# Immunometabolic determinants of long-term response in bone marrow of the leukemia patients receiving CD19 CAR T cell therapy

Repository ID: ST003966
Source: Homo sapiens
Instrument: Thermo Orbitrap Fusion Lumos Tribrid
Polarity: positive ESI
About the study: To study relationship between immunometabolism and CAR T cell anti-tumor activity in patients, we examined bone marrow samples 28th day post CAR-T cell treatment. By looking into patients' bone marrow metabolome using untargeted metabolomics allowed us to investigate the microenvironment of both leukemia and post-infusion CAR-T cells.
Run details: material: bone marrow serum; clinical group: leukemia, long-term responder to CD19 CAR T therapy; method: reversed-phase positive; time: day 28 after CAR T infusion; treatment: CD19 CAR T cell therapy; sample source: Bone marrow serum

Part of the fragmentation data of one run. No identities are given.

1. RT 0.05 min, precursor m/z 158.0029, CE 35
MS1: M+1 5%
(54.9466, 13), (55.9342, 5), (60.9862, 34), (63.0019, 4), (70.9414, 7), (75.9351, 5), (78.9967, 100), (80.9447, 7), (97.0072, 90), (106.9916, 41), (111.9679, 8), (125.0020, 21)

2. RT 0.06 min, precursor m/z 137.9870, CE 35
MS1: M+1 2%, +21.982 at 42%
(55.9341, 6), (78.9494, 100), (81.0696, 4), (95.0851, 3), (96.9599, 22), (114.9704, 55), (137.9864, 12)

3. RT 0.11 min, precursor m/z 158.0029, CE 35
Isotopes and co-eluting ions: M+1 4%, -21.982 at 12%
(54.9466, 11), (55.9341, 5), (57.0696, 3), (60.9862, 23), (70.9415, 7), (72.9368, 3), (75.9351, 6), (78.9967, 100), (80.9447, 9), (97.0072, 89), (106.9915, 42), (111.9680, 8), (116.9659, 5), (125.0021, 22)

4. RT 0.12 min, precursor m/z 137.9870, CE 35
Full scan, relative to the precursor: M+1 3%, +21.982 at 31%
(55.9341, 6), (67.0540, 3), (78.9494, 100), (95.0852, 4), (96.9600, 23), (114.9705, 58), (137.9865, 11)

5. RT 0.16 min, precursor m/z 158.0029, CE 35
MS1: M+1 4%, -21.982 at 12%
(54.9466, 6), (55.9342, 4), (60.9862, 10), (70.9415, 9), (75.9351, 3), (78.9967, 42), (80.9447, 6), (97.0073, 100), (106.9916, 19), (111.9679, 6), (116.9658, 7), (125.0021, 27)

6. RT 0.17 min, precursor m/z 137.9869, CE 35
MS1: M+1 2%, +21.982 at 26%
(55.9342, 8), (78.9494, 100), (81.0696, 6), (95.0852, 4), (96.9599, 14), (114.9705, 96), (137.9863, 16)

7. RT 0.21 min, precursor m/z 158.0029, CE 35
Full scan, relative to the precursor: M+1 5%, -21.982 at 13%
(54.9466, 6), (55.9342, 3), (60.9862, 8), (70.9415, 8), (75.9352, 4), (78.9967, 44), (80.9447, 7), (97.0072, 100), (106.9915, 20), (111.9679, 5), (116.9658, 9), (125.0021, 27), (129.9786, 3)

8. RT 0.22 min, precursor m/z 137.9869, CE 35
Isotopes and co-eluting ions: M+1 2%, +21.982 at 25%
(55.9342, 9), (67.0539, 3), (78.9494, 100), (81.0695, 4), (95.0852, 4), (96.9599, 23), (114.9705, 62), (137.9864, 13)

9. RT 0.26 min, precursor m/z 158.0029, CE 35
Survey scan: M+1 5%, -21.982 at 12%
(54.9467, 14), (55.9342, 6), (60.9862, 23), (70.9415, 8), (72.9368, 3), (75.9351, 4), (78.9967, 100), (80.9448, 13), (97.0073, 85), (98.9552, 4), (106.9916, 50), (111.9680, 9), (116.9658, 8), (125.0022, 23)

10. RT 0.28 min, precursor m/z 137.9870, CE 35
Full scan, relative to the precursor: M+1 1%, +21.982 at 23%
(55.9342, 6), (78.9495, 100), (81.0696, 4), (96.9600, 22), (114.9705, 57), (137.9865, 9)

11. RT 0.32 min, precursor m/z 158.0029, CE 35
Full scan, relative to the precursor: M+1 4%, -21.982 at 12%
(43.0177, 5), (54.9467, 13), (55.9342, 6), (60.9862, 25), (63.0019, 4), (70.9415, 7), (75.9352, 4), (78.9967, 100), (80.9447, 14), (97.0073, 88), (106.9916, 44), (111.9680, 11), (116.9658, 8), (125.0022, 22)

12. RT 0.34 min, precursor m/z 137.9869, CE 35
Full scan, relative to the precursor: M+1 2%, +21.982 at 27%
(55.9341, 6), (78.9494, 100), (81.0695, 5), (95.0852, 3), (96.9599, 19), (114.9704, 44), (137.9863, 10)

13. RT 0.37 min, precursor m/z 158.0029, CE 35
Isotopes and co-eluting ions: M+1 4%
(54.9466, 7), (55.9341, 4), (60.9862, 8), (70.9415, 9), (78.9967, 45), (80.9447, 8), (97.0072, 100), (106.9916, 20), (111.9680, 5), (116.9657, 8), (125.0021, 27)

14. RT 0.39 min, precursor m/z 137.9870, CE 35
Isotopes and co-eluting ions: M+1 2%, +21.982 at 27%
(55.9342, 6), (78.9494, 100), (81.0695, 4), (95.0852, 3), (96.9599, 19), (114.9705, 55), (137.9864, 9)

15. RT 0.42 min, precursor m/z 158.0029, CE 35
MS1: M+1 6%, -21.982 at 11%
(43.0177, 5), (54.9467, 16), (55.9341, 5), (60.9862, 22), (63.0019, 4), (70.9415, 11), (78.9967, 100), (80.9447, 17), (97.0072, 94), (98.9553, 4), (106.9915, 55), (111.9680, 15), (116.9656, 8), (125.0020, 22)

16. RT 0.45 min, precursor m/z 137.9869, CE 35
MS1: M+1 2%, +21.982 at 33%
(55.9341, 5), (78.9494, 100), (81.0695, 5), (95.0852, 4), (96.9599, 22), (114.9704, 60), (137.9863, 15)

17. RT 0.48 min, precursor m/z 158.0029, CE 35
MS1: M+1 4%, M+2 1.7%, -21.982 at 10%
(43.0177, 5), (54.9467, 18), (55.9342, 7), (60.9862, 27), (70.9415, 12), (78.9967, 100), (79.9487, 4), (80.9447, 15), (97.0073, 91), (98.9555, 4), (106.9916, 48), (111.9680, 12), (116.9657, 9), (125.0021, 20)

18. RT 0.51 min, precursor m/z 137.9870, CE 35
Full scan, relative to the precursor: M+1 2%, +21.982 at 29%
(55.9341, 4), (78.9494, 100), (81.0695, 7), (95.0852, 3), (96.9600, 23), (114.9705, 61), (137.9864, 11)

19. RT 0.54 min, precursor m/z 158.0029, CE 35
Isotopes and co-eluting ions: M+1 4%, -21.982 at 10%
(43.0176, 6), (54.9467, 18), (55.9341, 5), (60.9862, 20), (63.0019, 4), (70.9415, 11), (78.9967, 100), (80.9447, 17), (88.9520, 4), (97.0073, 85), (106.9916, 47), (111.9680, 13), (116.9657, 10), (125.0022, 23)

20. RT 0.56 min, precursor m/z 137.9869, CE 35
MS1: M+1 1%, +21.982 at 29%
(78.9494, 100), (81.0696, 6), (95.0852, 4), (96.9599, 20), (114.9705, 62), (137.9864, 12)

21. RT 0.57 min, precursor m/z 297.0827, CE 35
(60.0105, 7), (73.0465, 100), (91.0571, 56), (137.0959, 7), (225.0430, 8), (262.8645, 7), (266.9986, 20), (281.0503, 17), (283.0297, 26)

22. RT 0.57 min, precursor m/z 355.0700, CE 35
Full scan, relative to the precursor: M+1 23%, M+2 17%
(58.9815, 3), (61.0102, 5), (62.9895, 3), (73.0465, 100), (74.0461, 19), (74.0499, 15), (91.0570, 85), (92.0566, 14), (92.0603, 9), (268.9772, 4), (269.9781, 4), (285.0083, 6), (286.0099, 17), (312.7838, 3)

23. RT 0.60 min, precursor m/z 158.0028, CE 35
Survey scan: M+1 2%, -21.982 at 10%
(54.9467, 16), (55.9342, 8), (60.9862, 24), (63.0018, 5), (70.9415, 13), (78.9967, 100), (79.9485, 5), (80.9447, 14), (97.0073, 89), (98.9553, 4), (106.9916, 55), (111.9679, 14), (116.9658, 10), (125.0021, 26)

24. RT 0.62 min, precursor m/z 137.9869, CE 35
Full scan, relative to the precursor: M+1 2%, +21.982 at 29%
(78.9494, 100), (81.0695, 5), (95.0853, 4), (96.9599, 23), (114.9704, 60), (137.9864, 12)

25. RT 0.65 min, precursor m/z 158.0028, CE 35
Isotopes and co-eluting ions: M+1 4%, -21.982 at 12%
(43.0177, 6), (54.9466, 18), (55.9342, 7), (60.9862, 23), (63.0019, 5), (70.9415, 12), (78.9967, 100), (80.9447, 17), (97.0073, 84), (98.9552, 5), (106.9916, 49), (111.9679, 15), (116.9658, 8), (125.0022, 19)

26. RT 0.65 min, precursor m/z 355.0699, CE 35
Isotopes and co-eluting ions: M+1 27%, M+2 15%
(61.0103, 4), (73.0465, 100), (74.0461, 21), (74.0499, 10), (91.0571, 87), (92.0566, 17), (92.0604, 9), (269.9787, 5), (285.0087, 6), (286.0096, 16)

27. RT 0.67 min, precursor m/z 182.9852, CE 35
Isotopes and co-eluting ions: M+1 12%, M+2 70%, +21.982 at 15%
(43.0177, 4), (56.9420, 91), (72.9369, 45), (74.9525, 3), (80.9448, 5), (81.0697, 3), (90.9474, 13), (97.9684, 7), (113.9633, 100), (116.9658, 4), (131.9738, 8), (141.9582, 9)

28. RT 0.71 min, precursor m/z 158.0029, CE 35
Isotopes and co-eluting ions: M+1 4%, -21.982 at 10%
(41.0384, 5), (43.0178, 4), (54.9467, 20), (55.9342, 4), (60.9863, 20), (70.9416, 12), (78.9967, 100), (79.9487, 4), (80.9448, 19), (97.0073, 89), (106.9916, 52), (111.9680, 15), (116.9658, 9), (125.0021, 20)

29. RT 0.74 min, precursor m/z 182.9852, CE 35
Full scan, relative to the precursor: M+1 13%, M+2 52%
(43.0177, 5), (56.9420, 91), (72.9369, 49), (74.9525, 3), (80.9448, 4), (90.9474, 13), (95.0852, 4), (97.9684, 7), (113.9633, 100), (131.9739, 8), (141.9582, 8)

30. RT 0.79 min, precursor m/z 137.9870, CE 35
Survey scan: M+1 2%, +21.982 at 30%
(55.9341, 3), (78.9494, 100), (81.0696, 7), (95.0851, 5), (96.9600, 25), (114.9705, 75), (137.9864, 13)

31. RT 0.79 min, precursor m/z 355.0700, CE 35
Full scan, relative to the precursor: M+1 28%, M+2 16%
(73.0465, 100), (74.0461, 19), (74.0498, 10), (75.0259, 4), (75.0435, 3), (91.0570, 86), (92.0566, 12), (92.0604, 9), (268.9789, 4), (269.9781, 6), (285.0083, 4), (286.0097, 17)

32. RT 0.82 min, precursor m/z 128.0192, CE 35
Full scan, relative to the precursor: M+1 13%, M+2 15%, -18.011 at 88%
(42.9846, 6), (70.9415, 3), (70.9794, 69), (84.0109, 34), (84.0804, 4), (87.9930, 3), (88.9899, 100), (102.0215, 57), (107.0004, 54), (112.0058, 10), (120.0320, 8), (125.0109, 4)

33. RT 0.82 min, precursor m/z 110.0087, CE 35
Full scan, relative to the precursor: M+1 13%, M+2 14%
(41.0384, 71), (42.0337, 89), (44.9662, 28), (52.9741, 27), (55.0540, 37), (56.9645, 100), (56.9661, 33), (68.0493, 48), (69.0696, 56), (70.9414, 29), (78.9153, 28), (88.9900, 44), (95.0601, 36)

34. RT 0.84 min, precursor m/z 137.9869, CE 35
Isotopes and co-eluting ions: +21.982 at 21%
(55.9342, 3), (60.9504, 4), (78.9494, 100), (81.0696, 8), (95.0853, 3), (96.9599, 20), (114.9705, 53), (137.9865, 10)

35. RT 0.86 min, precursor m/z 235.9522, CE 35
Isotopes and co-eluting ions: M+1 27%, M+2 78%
(58.0649, 4), (84.9594, 9), (86.0961, 100), (87.0994, 11), (174.9563, 5), (184.9407, 6), (202.9512, 3), (212.9355, 7)

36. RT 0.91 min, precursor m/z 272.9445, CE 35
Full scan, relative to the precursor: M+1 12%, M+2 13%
(90.9763, 100)

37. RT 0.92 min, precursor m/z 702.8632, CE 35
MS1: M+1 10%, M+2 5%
(90.9765, 54), (158.9639, 45), (226.9514, 100), (294.9388, 5), (362.9258, 30), (430.9130, 18)

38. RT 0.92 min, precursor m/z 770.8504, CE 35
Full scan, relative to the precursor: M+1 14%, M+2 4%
(90.9765, 44), (158.9639, 40), (226.9514, 100), (294.9388, 3), (362.9258, 32), (430.9131, 33), (498.9002, 5)

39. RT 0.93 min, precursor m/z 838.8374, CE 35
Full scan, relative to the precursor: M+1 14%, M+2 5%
(90.9765, 38), (158.9639, 37), (226.9514, 100), (294.9389, 3), (362.9259, 26), (430.9132, 49), (498.9005, 11), (566.8875, 4)

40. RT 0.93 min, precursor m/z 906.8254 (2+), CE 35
(158.9638, 24), (226.9513, 100), (294.9388, 5), (362.9257, 30), (430.9129, 32), (498.9004, 21), (566.8874, 21), (634.8746, 12), (702.8613, 8), (770.8480, 3)

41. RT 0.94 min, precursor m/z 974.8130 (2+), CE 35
(158.9639, 23), (226.9514, 100), (294.9390, 5), (362.9259, 34), (430.9133, 38), (498.9007, 14), (566.8878, 27), (634.8751, 17), (702.8621, 17), (770.8490, 7), (838.8360, 4), (906.8234, 3)

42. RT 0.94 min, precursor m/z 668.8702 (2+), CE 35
(90.9765, 22), (158.9639, 34), (226.9515, 100), (227.9549, 3), (294.9390, 4), (362.9261, 26), (430.9135, 27), (498.9008, 9), (566.8880, 9), (634.8752, 7), (702.8625, 6)

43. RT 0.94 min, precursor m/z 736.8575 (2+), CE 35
(158.9639, 29), (226.9514, 100), (294.9388, 4), (362.9258, 28), (430.9131, 30), (498.9004, 10), (566.8876, 11), (634.8748, 8), (702.8618, 10), (770.8485, 7), (838.8353, 4)

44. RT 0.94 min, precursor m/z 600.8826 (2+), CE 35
(90.9765, 24), (158.9639, 37), (226.9515, 100), (294.9390, 4), (362.9260, 23), (430.9133, 24), (498.9006, 8), (566.8877, 7), (634.8751, 3)

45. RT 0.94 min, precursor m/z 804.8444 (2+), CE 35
(158.9640, 26), (226.9516, 100), (294.9392, 4), (362.9262, 29), (430.9137, 34), (498.9011, 11), (566.8884, 11), (634.8758, 8), (702.8630, 11), (770.8501, 10), (838.8373, 8), (906.8242, 6)

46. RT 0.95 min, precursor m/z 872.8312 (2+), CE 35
(158.9639, 27), (226.9515, 100), (294.9391, 4), (362.9260, 32), (430.9135, 36), (498.9009, 13), (566.8881, 13), (634.8754, 9), (702.8625, 10), (770.8496, 9), (838.8369, 9), (906.8239, 8), (974.8107, 5), (1042.7981, 4)

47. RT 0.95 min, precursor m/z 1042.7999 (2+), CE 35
(158.9639, 23), (226.9515, 100), (294.9391, 5), (362.9261, 36), (430.9136, 36), (498.9011, 15), (566.8882, 19), (634.8757, 20), (702.8629, 20), (770.8500, 12), (838.8376, 6), (974.8115, 4), (1042.7983, 5), (1110.7858, 4)

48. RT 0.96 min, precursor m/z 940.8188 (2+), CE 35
(158.9639, 25), (226.9514, 100), (362.9260, 33), (430.9135, 37), (498.9008, 14), (566.8881, 15), (634.8752, 10), (702.8627, 11), (770.8497, 9), (838.8364, 9), (906.8238, 9), (974.8110, 7), (1042.7982, 7), (1110.7854, 6)

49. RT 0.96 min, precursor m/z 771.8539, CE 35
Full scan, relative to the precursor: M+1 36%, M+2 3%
(90.9763, 58), (91.9798, 3), (158.9636, 47), (159.9670, 7), (226.9511, 100), (227.9545, 26), (294.9387, 4), (362.9256, 25), (363.9291, 15), (430.9130, 22), (431.9166, 19), (498.9003, 4), (499.9037, 3)

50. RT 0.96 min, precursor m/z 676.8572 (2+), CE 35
(90.9765, 18), (158.9640, 31), (174.9380, 9), (200.9521, 13), (226.9516, 100), (242.9254, 52), (362.9261, 29), (378.8999, 13), (430.9135, 29), (446.8874, 12), (498.9009, 9), (566.8879, 12), (634.8744, 8), (702.8624, 9)

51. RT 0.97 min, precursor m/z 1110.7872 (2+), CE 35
(158.9640, 23), (226.9516, 100), (362.9263, 36), (430.9138, 39), (498.9013, 13), (566.8885, 19), (634.8760, 16), (702.8632, 25), (770.8506, 17), (838.8375, 11), (906.8246, 6), (1042.7990, 6), (1110.7866, 6), (1178.7731, 5)

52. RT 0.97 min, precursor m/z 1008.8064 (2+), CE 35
(158.9639, 24), (226.9516, 100), (362.9261, 31), (430.9135, 37), (498.9009, 14), (566.8881, 16), (634.8755, 12), (702.8625, 13), (770.8500, 9), (838.8370, 8), (906.8241, 8), (974.8110, 7), (1042.7983, 8), (1110.7853, 8)

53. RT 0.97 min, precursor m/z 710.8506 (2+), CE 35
(106.9504, 6), (158.9638, 27), (174.9378, 10), (226.9514, 100), (242.9252, 52), (362.9258, 30), (378.8997, 15), (430.9131, 31), (446.8872, 15), (498.9006, 10), (566.8876, 11), (634.8748, 11), (702.8618, 12), (770.8481, 8)

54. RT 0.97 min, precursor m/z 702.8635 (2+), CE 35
(158.9635, 30), (226.9509, 100), (294.9383, 4), (362.9254, 28), (430.9126, 42), (498.9000, 7), (566.8872, 4)

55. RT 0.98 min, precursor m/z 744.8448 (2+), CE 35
(158.9639, 28), (174.9379, 9), (200.9520, 14), (226.9514, 100), (242.9253, 51), (362.9259, 30), (378.8996, 14), (430.9132, 33), (446.8872, 13), (498.9005, 10), (566.8876, 12), (634.8751, 10), (702.8616, 13), (770.8486, 9)

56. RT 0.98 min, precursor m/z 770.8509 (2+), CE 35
(158.9640, 27), (226.9515, 100), (294.9391, 4), (362.9261, 33), (430.9135, 42), (498.9009, 17), (566.8881, 10), (634.8755, 3)

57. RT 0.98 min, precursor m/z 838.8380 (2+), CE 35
(158.9639, 24), (226.9514, 100), (294.9388, 4), (362.9258, 28), (430.9131, 43), (498.9004, 15), (566.8875, 21), (634.8747, 10), (702.8618, 6)

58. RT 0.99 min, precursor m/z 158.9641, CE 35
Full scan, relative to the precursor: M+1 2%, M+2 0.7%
(90.9763, 100)

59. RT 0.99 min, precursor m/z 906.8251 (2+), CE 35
(158.9638, 24), (226.9514, 100), (294.9389, 5), (362.9258, 30), (430.9131, 34), (498.9005, 21), (566.8875, 20), (634.8747, 13), (702.8619, 8), (770.8488, 4), (906.8221, 3)

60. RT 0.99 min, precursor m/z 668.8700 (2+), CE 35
(90.9765, 21), (158.9639, 31), (178.2861, 4), (226.9514, 100), (294.9388, 3), (362.9258, 26), (430.9132, 24), (498.9004, 9), (566.8875, 10), (634.8748, 6), (702.8618, 6)

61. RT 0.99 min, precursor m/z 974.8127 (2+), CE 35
(158.9639, 22), (226.9515, 100), (294.9389, 5), (362.9259, 33), (430.9132, 37), (498.9006, 14), (566.8877, 26), (634.8751, 17), (702.8619, 15), (770.8489, 7), (838.8354, 4), (906.8229, 3), (974.8096, 3), (1042.7969, 3)

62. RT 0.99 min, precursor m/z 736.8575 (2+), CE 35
(158.9639, 30), (226.9515, 100), (294.9390, 4), (362.9259, 29), (430.9134, 29), (498.9006, 10), (566.8878, 11), (634.8752, 8), (702.8622, 11), (770.8493, 7), (838.8362, 4)

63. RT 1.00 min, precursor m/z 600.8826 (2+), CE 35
(90.9765, 25), (158.9640, 35), (226.9516, 100), (294.9390, 3), (362.9261, 24), (430.9135, 25), (498.9006, 8), (566.8878, 8), (634.8752, 4)

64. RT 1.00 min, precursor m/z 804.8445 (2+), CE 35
(158.9639, 27), (226.9515, 100), (294.9390, 4), (362.9261, 29), (430.9136, 35), (498.9010, 11), (566.8882, 12), (634.8758, 9), (702.8630, 12), (770.8502, 10), (838.8372, 9), (906.8241, 6)

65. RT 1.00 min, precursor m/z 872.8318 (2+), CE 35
(158.9638, 25), (226.9514, 100), (294.9389, 4), (362.9259, 29), (430.9133, 36), (498.9006, 12), (566.8878, 13), (634.8752, 9), (702.8621, 10), (770.8491, 10), (838.8364, 9), (906.8232, 9), (974.8098, 6), (1042.7974, 4)

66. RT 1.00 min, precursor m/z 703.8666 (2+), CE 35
(149.6073, 7), (149.6176, 9), (149.6273, 5), (158.9637, 35), (159.9670, 8), (226.9514, 100), (227.9548, 29), (362.9263, 25), (363.9295, 15), (430.9138, 25), (431.9171, 32), (498.9012, 4), (499.9043, 7), (566.8895, 5)

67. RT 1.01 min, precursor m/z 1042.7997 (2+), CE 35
(158.9638, 24), (226.9514, 100), (294.9388, 4), (362.9257, 35), (430.9130, 32), (498.9003, 15), (566.8875, 19), (634.8747, 24), (702.8617, 23), (770.8488, 12), (838.8360, 5), (906.8224, 3), (1110.7820, 3)

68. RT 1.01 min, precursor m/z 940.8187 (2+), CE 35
(158.9638, 25), (178.2856, 14), (226.9515, 100), (362.9261, 29), (430.9132, 39), (498.9007, 12), (566.8879, 14), (634.8751, 9), (702.8621, 10), (770.8489, 8), (838.8359, 7), (906.8247, 10), (974.8101, 7), (1042.7975, 6)

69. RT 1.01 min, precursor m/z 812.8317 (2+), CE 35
(158.9639, 30), (216.9225, 10), (218.9197, 13), (226.9515, 100), (242.9253, 50), (362.9260, 30), (378.8998, 15), (430.9135, 30), (446.8876, 15), (498.9007, 11), (566.8881, 13), (634.8750, 10), (702.8618, 10), (770.8502, 13)

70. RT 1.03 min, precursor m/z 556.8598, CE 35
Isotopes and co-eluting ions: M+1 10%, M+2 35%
(80.9475, 100), (90.9763, 83), (96.9215, 24), (98.9186, 23), (120.0029, 41), (134.0183, 23), (150.0134, 32), (158.9636, 50), (177.0244, 42), (191.0398, 87), (207.0136, 24), (216.9224, 100), (226.9512, 100), (352.8968, 22)

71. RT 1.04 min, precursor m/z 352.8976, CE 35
(73.0524, 11), (76.9700, 10), (80.9476, 27), (82.9444, 10), (120.0028, 21), (158.1555, 10), (159.9978, 13), (167.0197, 9), (177.0243, 100), (177.0606, 14), (214.0259, 9), (308.7587, 9)

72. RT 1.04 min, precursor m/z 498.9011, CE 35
(80.9475, 61), (82.9446, 47), (96.9214, 8), (134.0186, 5), (140.9020, 5), (149.9922, 10), (150.0135, 60), (191.0399, 86), (198.8618, 8), (200.8585, 10), (203.0520, 16), (207.0137, 100), (254.8229, 6), (256.8210, 6)

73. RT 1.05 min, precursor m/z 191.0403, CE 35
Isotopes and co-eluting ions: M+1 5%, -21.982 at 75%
(44.9709, 7), (62.9815, 71), (106.0848, 8), (124.1040, 7), (151.9065, 8), (173.0289, 30), (189.0868, 10), (191.0398, 100)

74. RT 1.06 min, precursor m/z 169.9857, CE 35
(49.9968, 36), (52.0794, 36), (83.0601, 52), (93.0569, 39), (96.0679, 67), (100.1041, 39), (105.9950, 42), (109.0760, 39), (124.0060, 100), (124.0866, 83), (149.0233, 37), (152.0316, 47), (162.0369, 43), (169.9854, 63)

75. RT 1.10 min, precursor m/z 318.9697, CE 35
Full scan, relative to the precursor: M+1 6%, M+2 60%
(80.9476, 100), (82.9446, 8), (138.9063, 9), (203.0524, 34)

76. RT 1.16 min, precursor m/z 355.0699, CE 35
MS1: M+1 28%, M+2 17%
(61.0102, 4), (73.0465, 100), (74.0461, 16), (74.0499, 12), (80.9476, 4), (91.0571, 87), (92.0566, 15), (92.0604, 9), (116.0704, 3), (268.9785, 3), (269.9780, 6), (285.0101, 6), (286.0091, 17)

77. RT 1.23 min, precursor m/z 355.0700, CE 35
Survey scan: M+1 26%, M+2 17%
(61.0103, 3), (73.0465, 100), (74.0461, 18), (74.0499, 11), (80.9476, 7), (91.0570, 75), (92.0566, 14), (92.0604, 7), (180.0062, 22), (268.9777, 4), (269.9777, 6), (285.0087, 4), (286.0092, 13)

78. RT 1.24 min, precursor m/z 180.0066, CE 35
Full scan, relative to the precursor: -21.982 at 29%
(40.0632, 66), (45.0333, 67), (53.0608, 57), (69.0331, 82), (73.0282, 83), (79.0540, 68), (80.9475, 100), (85.0282, 98), (106.0870, 71), (113.1012, 74)

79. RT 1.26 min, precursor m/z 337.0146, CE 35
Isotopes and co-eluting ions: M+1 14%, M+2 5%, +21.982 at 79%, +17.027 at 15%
(80.9475, 8), (82.9447, 3), (154.0705, 3), (156.0131, 6), (167.0289, 5), (170.0289, 4), (179.0656, 8), (197.0761, 100), (215.0868, 34), (223.0560, 4), (234.9440, 3), (249.0346, 8), (267.0453, 12), (293.0253, 4)

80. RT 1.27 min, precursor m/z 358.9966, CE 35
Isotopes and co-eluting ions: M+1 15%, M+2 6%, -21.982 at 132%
(73.0465, 40), (80.9475, 44), (82.9446, 23), (91.0570, 29), (187.2367, 11), (207.8340, 11), (219.0578, 56), (237.0689, 23), (245.0370, 100), (263.0477, 71), (289.0277, 59), (295.0585, 10), (305.9162, 11), (315.0063, 32)

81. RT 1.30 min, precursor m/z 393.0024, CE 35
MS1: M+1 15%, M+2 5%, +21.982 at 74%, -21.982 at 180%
(80.9476, 22), (82.9447, 9), (149.0230, 29), (150.0264, 13), (201.0473, 7), (219.0580, 77), (237.0686, 33), (245.0372, 100), (263.0478, 71), (271.0164, 19), (289.0271, 65), (315.0064, 56), (333.0170, 9), (358.9962, 57)

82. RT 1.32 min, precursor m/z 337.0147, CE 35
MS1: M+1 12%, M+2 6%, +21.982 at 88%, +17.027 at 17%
(80.9476, 6), (141.9977, 4), (156.0133, 5), (167.0292, 4), (170.0294, 5), (179.0662, 5), (197.0762, 100), (215.0868, 31), (223.0566, 3), (267.0454, 12), (293.0255, 3)

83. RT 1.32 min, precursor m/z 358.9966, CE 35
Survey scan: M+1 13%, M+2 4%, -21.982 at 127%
(73.0466, 100), (80.9477, 48), (82.9447, 19), (91.0571, 65), (178.9924, 26), (219.0582, 97), (237.0691, 39), (245.0373, 100), (263.0476, 70), (289.0272, 61), (293.9219, 15), (311.7983, 15), (315.0079, 24), (319.3145, 21)

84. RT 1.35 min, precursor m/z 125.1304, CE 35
(60.0854, 5), (61.0916, 100), (62.0884, 11)

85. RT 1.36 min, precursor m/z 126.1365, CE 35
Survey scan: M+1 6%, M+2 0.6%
(50.7258, 4), (53.8340, 3), (62.0885, 8), (62.0979, 35), (63.1013, 5), (64.1047, 7), (80.1307, 100), (81.1339, 8), (82.1375, 6)

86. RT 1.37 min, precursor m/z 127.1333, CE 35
(40.9635, 10), (42.0416, 23), (45.0494, 11), (48.0744, 15), (60.0742, 11), (61.0917, 18), (62.0884, 87), (62.0950, 41), (63.0856, 14), (63.0918, 100), (65.0866, 16), (66.0900, 15), (73.8865, 11), (88.1107, 11)

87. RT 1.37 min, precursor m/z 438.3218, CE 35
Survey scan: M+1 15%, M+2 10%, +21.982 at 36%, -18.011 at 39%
(126.1361, 60), (170.0998, 9), (178.0787, 8), (222.1580, 13), (237.1795, 8), (241.2074, 8), (252.1761, 8), (269.2026, 25), (285.1976, 17), (313.1926, 100), (314.1984, 8), (331.2031, 26), (420.3109, 10), (438.3217, 24)

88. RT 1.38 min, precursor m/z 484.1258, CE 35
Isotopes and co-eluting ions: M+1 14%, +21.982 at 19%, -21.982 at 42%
(126.1364, 4), (148.1183, 100), (162.0502, 4), (170.1002, 64), (171.1034, 6), (219.0583, 11), (237.0687, 7), (245.0378, 21), (263.0483, 27), (271.0177, 6), (289.0279, 31), (315.0072, 30), (333.0178, 3), (358.9969, 34)

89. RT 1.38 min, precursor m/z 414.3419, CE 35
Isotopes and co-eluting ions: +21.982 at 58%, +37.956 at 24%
(56.9646, 18), (72.0805, 19), (126.1361, 9), (135.0819, 15), (160.9296, 28), (162.0498, 9), (164.0830, 11), (170.0999, 17), (182.0937, 32), (200.1041, 100), (218.1150, 30), (289.2122, 48), (307.1664, 7), (307.2228, 98)

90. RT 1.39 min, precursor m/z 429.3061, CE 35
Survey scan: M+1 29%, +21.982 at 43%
(72.0805, 41), (73.0466, 3), (98.9839, 4), (126.1361, 10), (152.0607, 14), (153.0687, 5), (170.1003, 4), (214.1817, 100), (225.1183, 6), (260.1872, 15), (305.1428, 6), (305.1852, 8)

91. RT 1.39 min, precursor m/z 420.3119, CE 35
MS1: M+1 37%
(72.0805, 56), (75.0249, 7), (80.9476, 9), (126.1361, 34), (144.0100, 8), (170.0999, 100), (206.1312, 54), (214.1814, 35), (239.8856, 7), (252.1361, 8), (279.0572, 7), (295.2155, 15), (313.2276, 13), (321.1559, 9)
